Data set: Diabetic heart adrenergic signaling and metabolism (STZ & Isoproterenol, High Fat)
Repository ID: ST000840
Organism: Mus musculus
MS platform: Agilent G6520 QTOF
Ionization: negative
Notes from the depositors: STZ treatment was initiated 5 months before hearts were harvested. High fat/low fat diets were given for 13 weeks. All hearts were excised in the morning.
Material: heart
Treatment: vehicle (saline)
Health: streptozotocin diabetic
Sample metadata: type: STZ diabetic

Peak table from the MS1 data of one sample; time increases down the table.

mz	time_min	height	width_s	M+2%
641.293	27.11	1.1e3	7	-
866.536	27.11	8.3e2	13	-
480.956	27.12	2.5e3	8	-
544.952	27.14	1.3e3	7	-
199.164	27.14	1.1e3	16	-
445.126	27.14	8.4e2	5	-
640.329	27.16	1.2e3	9	-
423.032	27.16	1.1e3	16	-
641.310	27.17	7.8e2	7	-
530.955	27.19	1.3e3	4	-
594.949	27.19	8.0e2	9	-
639.327	27.21	3.1e3	11	-
171.130	27.21	8.3e2	14	-
593.288	27.22	3.3e3	21	-
557.441	27.22	8.7e2	36	-
176.041	27.22	8.2e2	13	-
309.165	27.24	1.6e3	9	-
938.976	27.24	9.9e2	151	-
353.189	27.24	9.3e2	12	-
331.258	27.24	8.3e2	7	-
311.904	27.24	8.0e2	10	-
288.901	27.26	2.1e3	33	-
409.225	27.27	2.1e3	13	-
297.143	27.27	1.1e3	10	-
277.207	27.27	1.0e3	14	-
337.888	27.27	9.6e2	12	-
227.194	27.29	4.1e3	10	-
643.318	27.29	1.0e3	5	-
435.256	27.29	8.5e2	7	-
383.057	27.29	8.3e2	16	-
565.047	27.29	8.0e2	26	-
595.301	27.31	2.6e3	15	-
311.159	27.34	4.1e3	9	-
176.039	27.34	1.2e3	120	-
523.086	27.34	1.0e3	8	-
327.222	27.36	3.3e3	13	-
241.209	27.36	3.2e3	8	-
303.223	27.36	1.6e3	11	-
359.107	27.37	2.8e3	12	-
337.196	27.37	1.4e3	9	-
